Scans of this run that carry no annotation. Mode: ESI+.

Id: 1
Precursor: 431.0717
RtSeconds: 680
mz: [91.0048, 159.0148, 184.9542, 219.1739, 227.0272, 228.0313, 229.0334, 293.3063, 295.0301, 320.9732, 364.0412, 428.3781, 428.4489, 429.4649]
rel: [60, 224, 118, 64, 999, 132, 67, 75, 59, 95, 63, 78, 68, 89]

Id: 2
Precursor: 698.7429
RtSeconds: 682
mz: [99.9839, 159.0167, 185.8346, 227.0267, 228.0405, 271.0657, 363.0489, 425.2792, 431.0599, 499.0597, 532.0245, 567.0804, 635.1281, 695.6653]
rel: [100, 326, 104, 999, 94, 83, 166, 111, 366, 113, 81, 281, 83, 92]

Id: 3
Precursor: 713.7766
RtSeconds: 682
mz: [227.0214, 227.0550, 243.0009, 304.3643, 308.9997, 349.2571, 361.3626, 441.3109, 499.0507, 523.7850, 575.3174, 652.8804, 683.6528, 683.6913]
rel: [999, 830, 661, 646, 661, 845, 984, 876, 692, 661, 753, 661, 676, 722]

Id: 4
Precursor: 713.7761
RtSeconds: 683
mz: [84.9983, 159.0152, 227.0252, 363.0544, 447.0395, 494.7496, 513.5034, 537.4857, 648.7693, 690.0370, 691.6848, 697.6837, 704.3145, 711.6801]
rel: [292, 517, 999, 253, 312, 380, 570, 244, 283, 307, 278, 468, 448, 258]

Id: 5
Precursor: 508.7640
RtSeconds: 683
mz: [94.8597, 114.9669, 167.0589, 226.1393, 227.0711, 343.2423, 356.2523, 370.0072, 417.3114, 439.2943, 443.2760, 468.3299, 471.4793, 506.7025]
rel: [961, 807, 999, 865, 903, 826, 788, 826, 865, 846, 846, 903, 865, 980]

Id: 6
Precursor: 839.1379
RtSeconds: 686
mz: [159.0156, 227.0267, 228.0236, 263.2319, 363.0466, 431.0555, 444.2797, 499.0641, 567.0775, 635.0886, 638.5839, 703.1042, 707.3734, 839.1276]
rel: [202, 999, 133, 80, 191, 236, 82, 84, 181, 84, 77, 162, 116, 88]

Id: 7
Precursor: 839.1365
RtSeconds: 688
mz: [159.0159, 227.0266, 295.0350, 363.0486, 431.0560, 499.0628, 507.3011, 567.0780, 635.0834, 671.7244, 703.0971, 704.0942, 771.1090, 836.8566]
rel: [101, 999, 149, 207, 215, 144, 68, 230, 203, 72, 253, 70, 82, 66]

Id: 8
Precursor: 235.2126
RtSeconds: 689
mz: [128.9402, 135.0957, 233.1923]
rel: [739, 999, 454]

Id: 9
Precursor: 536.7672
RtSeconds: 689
mz: [136.0507, 177.1501, 216.8554, 267.0532, 302.8901, 312.9055, 325.2625, 337.1055, 393.1620, 431.8883, 467.9366, 473.5067, 533.5054, 535.1614]
rel: [745, 726, 799, 763, 999, 726, 853, 745, 745, 817, 963, 817, 835, 817]

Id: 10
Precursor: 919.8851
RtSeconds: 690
mz: [159.0161, 227.0252, 309.3844, 363.0478, 431.0577, 494.7274, 597.4481, 657.1864, 683.5123, 703.0999, 907.8545, 908.8452, 917.8948, 918.0089]
rel: [330, 999, 372, 414, 423, 297, 381, 293, 725, 311, 516, 344, 622, 307]

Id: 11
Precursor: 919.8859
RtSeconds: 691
mz: [227.0264, 431.0551, 523.7683, 537.4095, 539.4279, 555.4146, 559.4254, 579.4598, 591.4602, 657.4897, 683.5152, 907.8422, 917.0107, 919.8840]
rel: [999, 300, 300, 537, 315, 359, 389, 340, 492, 305, 325, 300, 310, 669]

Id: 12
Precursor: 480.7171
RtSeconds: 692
mz: [79.0446, 216.9936, 227.0297, 284.2976, 309.2416, 363.0467, 371.7849, 392.1100, 411.2521, 422.9566, 431.0583, 438.5240, 466.9953, 480.7122]
rel: [23, 21, 31, 21, 27, 28, 20, 22, 22, 24, 20, 22, 23, 999]

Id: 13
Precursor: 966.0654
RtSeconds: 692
mz: [159.0181, 220.1626, 227.0266, 242.1918, 363.0450, 423.3947, 431.0591, 437.3370, 522.7587, 561.0862, 567.0967, 636.3959, 828.9997, 966.0536]
rel: [151, 133, 241, 117, 207, 119, 236, 140, 110, 133, 135, 227, 124, 999]

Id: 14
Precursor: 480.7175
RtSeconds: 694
mz: [159.0205, 196.9904, 206.9485, 227.0301, 311.0048, 366.1769, 369.3281, 371.2853, 408.3663, 418.4787, 440.9909, 459.1582, 469.0278, 480.7117]
rel: [29, 22, 21, 46, 20, 25, 20, 29, 24, 21, 20, 24, 20, 999]

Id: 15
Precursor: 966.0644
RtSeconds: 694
mz: [159.0130, 227.0283, 267.1906, 363.0470, 423.0265, 431.0612, 494.7358, 521.2974, 522.3037, 545.4700, 567.0788, 617.7525, 876.7842, 962.7722]
rel: [605, 999, 629, 913, 568, 765, 950, 752, 592, 605, 765, 642, 592, 592]

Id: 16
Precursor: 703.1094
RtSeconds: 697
mz: [159.0160, 227.0251, 363.0462, 431.0598, 432.0699, 499.0654, 567.0764, 568.0794, 635.0890, 699.2159, 699.7282, 699.9088, 700.2220, 700.7221]
rel: [313, 556, 403, 999, 83, 346, 73, 68, 108, 297, 228, 64, 187, 153]

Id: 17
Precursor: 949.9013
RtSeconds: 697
mz: [227.0290, 431.0574, 448.3770, 503.4130, 504.4226, 505.4302, 534.4368, 535.4018, 535.4387, 537.4346, 593.4736, 594.4759, 652.5123, 874.8574]
rel: [600, 263, 245, 305, 319, 231, 999, 301, 372, 245, 736, 463, 365, 267]

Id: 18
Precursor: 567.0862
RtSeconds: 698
mz: [143.9440, 159.0164, 209.2058, 219.2107, 227.0267, 295.0374, 363.0486, 364.0486, 431.0578, 432.0566, 499.1016, 522.7405, 523.7485, 563.6943]
rel: [48, 121, 48, 49, 779, 243, 999, 89, 503, 85, 60, 54, 45, 60]

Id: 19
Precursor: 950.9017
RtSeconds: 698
mz: [201.0182, 227.0255, 431.0610, 503.4163, 504.4167, 534.4405, 535.4403, 565.4327, 593.4763, 653.5203, 681.5077, 947.7675, 948.0176, 950.8928]
rel: [184, 324, 283, 324, 363, 733, 331, 195, 506, 171, 225, 225, 173, 999]

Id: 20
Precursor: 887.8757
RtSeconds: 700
mz: [227.0258, 363.0482, 431.0582, 494.7328, 522.7704, 523.7801, 575.4573, 591.4562, 827.8377, 828.8143, 829.8268, 869.8532, 885.8414, 887.8683]
rel: [82, 48, 73, 69, 128, 64, 78, 104, 71, 55, 54, 59, 100, 999]

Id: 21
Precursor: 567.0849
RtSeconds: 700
mz: [159.0172, 184.9518, 227.0267, 228.0335, 229.0338, 291.2404, 295.0335, 363.0473, 431.0546, 464.6867, 533.5031, 564.6778, 564.7931, 564.8622]
rel: [498, 80, 999, 101, 78, 76, 175, 724, 409, 108, 78, 78, 145, 83]

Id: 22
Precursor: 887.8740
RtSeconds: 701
mz: [227.0282, 363.0349, 431.0533, 494.7293, 495.7400, 547.4127, 575.4576, 591.4589, 593.4661, 609.4689, 869.8375, 870.8583, 885.8423, 887.8646]
rel: [168, 90, 91, 84, 84, 86, 102, 191, 67, 64, 65, 74, 123, 999]

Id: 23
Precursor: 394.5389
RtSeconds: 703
mz: [66.0154, 143.1739, 159.0151, 184.9545, 198.2531, 227.0225, 228.0228, 260.1083, 327.0656, 352.9254, 391.4029, 392.3130]
rel: [359, 458, 999, 305, 282, 305, 305, 389, 328, 320, 496, 351]

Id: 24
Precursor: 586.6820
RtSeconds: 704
mz: [184.9490, 227.0247, 355.6898, 442.4984, 448.0503, 501.6012, 521.5845, 549.7894, 553.5742, 554.9346, 555.0472, 568.5857, 583.6044, 585.0446]
rel: [749, 839, 714, 910, 839, 732, 767, 839, 874, 981, 821, 749, 946, 999]

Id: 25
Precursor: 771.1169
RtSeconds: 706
mz: [159.0156, 204.8619, 227.0262, 228.0258, 363.0485, 365.0446, 431.0589, 432.0547, 494.7225, 499.0671, 567.0764, 635.0959, 703.0961, 771.1170]
rel: [307, 114, 999, 152, 238, 118, 330, 157, 116, 828, 337, 142, 210, 137]

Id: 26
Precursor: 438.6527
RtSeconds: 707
mz: [77.9642, 222.0464, 227.0357, 230.1833, 237.9873, 274.2326, 285.1628, 301.2777, 329.3487, 365.6692, 369.2745, 371.2881, 372.2828, 436.4334]
rel: [476, 535, 418, 442, 465, 488, 523, 488, 546, 511, 546, 999, 476, 430]

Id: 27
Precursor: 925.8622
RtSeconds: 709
mz: [159.0184, 227.0271, 363.0423, 527.3780, 597.4449, 627.4711, 628.4807, 683.5103, 684.5160, 922.0061, 923.0139, 923.3179, 924.0160, 925.8534]
rel: [271, 617, 168, 255, 232, 184, 193, 312, 189, 296, 651, 157, 348, 999]

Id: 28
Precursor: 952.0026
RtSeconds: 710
mz: [227.0257, 363.0815, 534.4457, 535.4347, 567.0760, 593.4689, 621.4774, 637.4851, 821.8152, 822.8173, 823.8229, 873.8382, 949.8859, 951.9943]
rel: [673, 165, 270, 208, 159, 194, 239, 177, 968, 623, 342, 159, 561, 999]

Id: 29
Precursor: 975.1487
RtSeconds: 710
mz: [159.0167, 227.0265, 295.0406, 337.0403, 363.0483, 386.3951, 431.0589, 439.3104, 508.7411, 567.0798, 703.1052, 705.1011, 771.1173, 839.1160]
rel: [215, 999, 118, 108, 615, 108, 201, 122, 113, 160, 192, 138, 115, 335]

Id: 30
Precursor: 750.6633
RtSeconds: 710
mz: [91.0219, 159.0130, 227.0296, 363.0421, 431.0591, 494.7288, 693.5889, 709.6185, 710.0457, 710.6204, 711.6175, 712.6202, 713.6223, 748.0942]
rel: [42, 68, 59, 85, 45, 94, 48, 999, 42, 569, 727, 198, 48, 68]

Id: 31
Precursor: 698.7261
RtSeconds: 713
mz: [115.1458, 159.0157, 227.0269, 228.0320, 243.0179, 295.0379, 363.0454, 425.3775, 431.0545, 499.0644, 567.0790, 568.0742, 696.9442, 698.7234]
rel: [76, 293, 999, 65, 65, 105, 360, 83, 354, 81, 216, 95, 72, 455]

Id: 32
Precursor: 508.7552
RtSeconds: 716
mz: [159.0138, 227.0267, 370.3264, 371.2893, 377.0823, 439.2964, 453.9325, 470.8725, 492.6715, 493.6505, 506.4005, 506.4588, 506.7219, 508.7516]
rel: [40, 52, 30, 31, 27, 39, 24, 22, 30, 23, 24, 26, 38, 999]

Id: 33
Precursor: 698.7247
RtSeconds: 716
mz: [159.0158, 227.0260, 295.0354, 363.0475, 431.0589, 494.7345, 499.0670, 567.0767, 609.6255, 633.3055, 635.0970, 669.6922, 696.2506, 698.7190]
rel: [118, 999, 98, 250, 654, 75, 186, 347, 72, 78, 103, 100, 92, 429]

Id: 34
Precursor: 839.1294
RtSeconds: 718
mz: [159.0137, 227.0270, 295.0356, 363.0475, 431.0601, 470.4368, 499.0678, 566.1314, 567.0757, 568.0832, 635.0932, 636.0923, 703.0984, 771.1103]
rel: [166, 999, 100, 296, 291, 70, 149, 61, 388, 86, 124, 70, 263, 87]

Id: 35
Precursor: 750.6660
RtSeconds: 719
mz: [709.6202, 710.6241, 711.6198, 712.6213, 713.6273]
rel: [999, 399, 471, 151, 42]

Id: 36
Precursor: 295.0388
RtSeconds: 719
mz: [67.9341, 91.0056, 149.1895, 157.0000, 159.0164, 160.1843, 161.1897, 227.0263, 228.0344, 236.2097, 255.0588, 277.2464, 293.3050, 293.3427]
rel: [71, 112, 58, 63, 999, 47, 62, 665, 51, 47, 53, 61, 57, 96]

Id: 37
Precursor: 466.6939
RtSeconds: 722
mz: [91.0087, 159.0143, 189.0754, 227.0255, 316.2476, 347.6812, 357.2387, 359.3446, 464.3870, 464.5243, 464.6661, 466.6907]
rel: [93, 63, 72, 128, 73, 77, 70, 82, 80, 80, 55, 999]

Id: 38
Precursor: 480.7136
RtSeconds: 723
mz: [135.1223, 207.1158, 224.1806, 227.0212, 244.0211, 286.9567, 289.7245, 309.7793, 346.3650, 373.2931, 398.7653, 411.0475, 478.4359, 480.7091]
rel: [49, 41, 43, 50, 55, 38, 41, 46, 40, 51, 37, 43, 43, 999]

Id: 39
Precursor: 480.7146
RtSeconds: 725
mz: [159.0153, 160.0245, 227.0266, 323.2263, 361.3773, 363.0575, 380.0761, 431.0581, 439.4445, 473.0579, 477.4734, 477.5454, 478.4421, 480.7111]
rel: [47, 35, 162, 46, 39, 58, 40, 35, 37, 35, 35, 52, 51, 999]

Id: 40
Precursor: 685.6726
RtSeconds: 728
mz: [617.7207, 685.6680]
rel: [6, 999]

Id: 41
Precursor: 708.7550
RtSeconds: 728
mz: [159.0164, 371.2834, 439.3492, 495.4289, 496.4348, 551.5126, 552.5149, 553.5221, 607.5921, 608.5930, 663.6747, 664.6773, 705.6656, 708.7461]
rel: [114, 83, 282, 999, 387, 599, 126, 97, 113, 136, 544, 344, 87, 809]

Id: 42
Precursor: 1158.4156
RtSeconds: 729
mz: [159.0163, 227.0252, 363.0439, 494.7310, 495.7336, 496.7404, 499.0636, 1158.4091]
rel: [42, 120, 69, 999, 385, 100, 52, 65]

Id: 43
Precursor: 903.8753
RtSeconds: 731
mz: [227.0253, 241.2564, 363.0458, 431.0568, 499.0729, 520.4193, 575.4577, 576.4573, 607.4863, 635.0866, 661.5215, 662.5208, 703.1011, 903.8665]
rel: [517, 113, 147, 94, 84, 98, 201, 94, 89, 151, 384, 140, 184, 999]

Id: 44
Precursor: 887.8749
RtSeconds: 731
mz: [159.0162, 227.0251, 229.0755, 237.1551, 363.0482, 431.0536, 576.4546, 685.6718, 811.8228, 827.8112, 827.8693, 859.8672, 885.8484, 887.8656]
rel: [65, 633, 51, 62, 97, 151, 71, 68, 56, 95, 62, 51, 152, 999]

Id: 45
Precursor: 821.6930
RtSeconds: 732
mz: [156.1976, 157.1292, 159.0174, 161.1577, 163.1788, 227.0226, 244.0328, 289.9709, 363.0430, 413.4790, 685.6600, 686.6681, 687.6758, 818.8463]
rel: [75, 77, 120, 78, 171, 175, 78, 89, 96, 99, 999, 320, 116, 110]

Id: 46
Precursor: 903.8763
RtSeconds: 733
mz: [159.0161, 227.0265, 363.0443, 431.0583, 499.0693, 515.4163, 520.4199, 575.4570, 576.4535, 635.0922, 661.5256, 662.5253, 703.1014, 901.8484]
rel: [281, 999, 299, 194, 176, 241, 371, 611, 264, 193, 662, 264, 184, 194]

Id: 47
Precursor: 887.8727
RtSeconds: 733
mz: [159.0160, 227.0254, 444.2285, 515.4113, 544.4283, 559.5804, 567.0816, 575.4514, 576.4410, 825.7942, 827.8115, 829.8198, 885.8455, 887.8666]
rel: [132, 308, 62, 125, 69, 59, 111, 121, 63, 75, 64, 64, 159, 999]

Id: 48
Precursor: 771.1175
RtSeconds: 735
mz: [108.1147, 159.0163, 227.0269, 228.0289, 295.0383, 363.0475, 417.1530, 431.0584, 473.2262, 499.0699, 567.0812, 635.0884, 699.2378, 703.0783]
rel: [127, 326, 999, 121, 99, 456, 135, 482, 162, 569, 274, 171, 136, 95]

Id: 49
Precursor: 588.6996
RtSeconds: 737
mz: [159.0187, 209.1599, 227.0252, 252.9641, 282.0018, 354.0143, 534.7926, 553.5487, 553.5858, 554.5555, 555.0243, 567.0761, 585.7172, 588.6949]
rel: [90, 92, 169, 111, 90, 77, 94, 92, 119, 84, 82, 98, 86, 999]

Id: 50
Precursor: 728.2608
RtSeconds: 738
mz: [685.6661, 686.6688, 687.6750]
rel: [999, 541, 216]

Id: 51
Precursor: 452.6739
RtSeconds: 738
mz: [159.0237, 180.9490, 184.9492, 227.0202, 248.0667, 262.1184, 270.0395, 295.0261, 354.2353, 385.3122, 387.2757, 413.4191, 452.6700]
rel: [85, 72, 87, 67, 69, 71, 82, 78, 92, 78, 72, 91, 999]

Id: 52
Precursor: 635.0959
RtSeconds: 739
mz: [159.0169, 226.7897, 227.0272, 228.0293, 295.0368, 363.0482, 363.0970, 431.0584, 484.2949, 499.0662, 598.5859, 604.6146, 632.6714, 635.0956]
rel: [720, 122, 840, 104, 217, 999, 104, 831, 115, 270, 104, 108, 106, 168]

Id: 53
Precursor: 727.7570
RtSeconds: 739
mz: [685.6654, 686.6693, 687.6722, 688.6769, 727.7584]
rel: [999, 446, 151, 47, 53]

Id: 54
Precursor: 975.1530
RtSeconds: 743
mz: [159.0175, 227.0276, 363.0508, 431.0570, 467.6934, 494.7320, 499.0717, 567.0781, 635.0850, 703.0997, 704.1073, 771.1140, 839.1112, 907.1186]
rel: [233, 999, 592, 330, 158, 531, 194, 176, 188, 246, 332, 375, 319, 194]

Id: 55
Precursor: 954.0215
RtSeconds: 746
mz: [153.0994, 227.0289, 285.2250, 286.2289, 313.2709, 329.2714, 363.0525, 417.3510, 431.0598, 489.3928, 711.7015, 713.5264, 739.7352, 954.0135]
rel: [175, 389, 157, 169, 189, 138, 200, 140, 196, 187, 291, 138, 179, 999]

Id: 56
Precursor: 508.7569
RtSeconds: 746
mz: [135.1038, 181.8820, 227.0235, 233.2094, 301.3154, 371.2822, 375.2991, 439.2925, 441.2902, 489.9654, 499.4472, 506.9788, 507.1491, 508.7500]
rel: [69, 62, 104, 61, 61, 96, 64, 169, 60, 60, 74, 61, 57, 999]

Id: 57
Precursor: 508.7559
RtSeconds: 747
mz: [135.0967, 227.0287, 240.0144, 337.1993, 366.7042, 371.2831, 409.2413, 439.2997, 441.3120, 464.6694, 471.1702, 505.4735, 506.7360, 508.7520]
rel: [65, 58, 42, 44, 36, 36, 38, 112, 44, 36, 46, 38, 171, 999]

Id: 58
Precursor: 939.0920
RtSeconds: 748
mz: [159.0166, 227.0258, 363.0474, 431.0606, 432.0652, 465.3955, 567.0814, 635.0907, 699.5039, 703.0936, 771.0976, 850.0688, 909.8704, 936.8827]
rel: [198, 999, 180, 181, 94, 89, 144, 111, 96, 97, 166, 92, 111, 111]

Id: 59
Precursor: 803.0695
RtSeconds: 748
mz: [146.1653, 159.0152, 227.0274, 228.0305, 295.0431, 363.0487, 364.0564, 378.8774, 398.3713, 431.0586, 432.0900, 499.0670, 522.7836, 797.8091]
rel: [290, 165, 999, 209, 207, 222, 150, 109, 120, 279, 118, 231, 135, 131]

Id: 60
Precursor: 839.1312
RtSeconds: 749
mz: [158.9890, 226.9883, 227.9991, 228.9931, 357.3129, 362.9882, 430.9864, 498.9810, 566.9813, 567.9913, 634.9756, 702.9798, 748.0378, 770.9777]
rel: [210, 999, 72, 88, 65, 246, 232, 172, 596, 101, 125, 334, 61, 85]

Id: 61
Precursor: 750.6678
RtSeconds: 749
mz: [207.9920, 226.9863, 228.1644, 352.1704, 366.9735, 371.2365, 430.9853, 684.2431, 709.4978, 710.4974, 711.4979, 712.5013, 713.4888, 747.9788]
rel: [108, 289, 104, 146, 104, 100, 100, 108, 999, 494, 656, 165, 102, 100]

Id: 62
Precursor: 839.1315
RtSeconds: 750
mz: [158.9883, 226.9893, 294.9887, 295.0378, 354.9587, 362.9868, 363.9883, 430.9864, 498.9853, 566.9860, 634.9785, 702.9825, 703.9810, 770.9807]
rel: [146, 999, 97, 55, 61, 270, 75, 529, 106, 267, 105, 221, 68, 76]

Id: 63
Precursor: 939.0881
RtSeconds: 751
mz: [158.9925, 213.8534, 226.9892, 227.9907, 263.0964, 362.9873, 430.9903, 494.6508, 498.9825, 566.9807, 591.3438, 634.9803, 770.9805, 909.7050]
rel: [303, 111, 999, 155, 121, 313, 449, 117, 140, 245, 107, 171, 176, 109]

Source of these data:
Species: Cyanobacteria
MS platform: maXis
Preparation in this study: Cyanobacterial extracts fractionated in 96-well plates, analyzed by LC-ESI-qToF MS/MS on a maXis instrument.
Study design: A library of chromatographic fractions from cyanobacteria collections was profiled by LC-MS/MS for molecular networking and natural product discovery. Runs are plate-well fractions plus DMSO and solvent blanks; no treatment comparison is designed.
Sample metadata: method: LC-ESI-qToF MS/MS, maXis
Title: Cyanobacteria
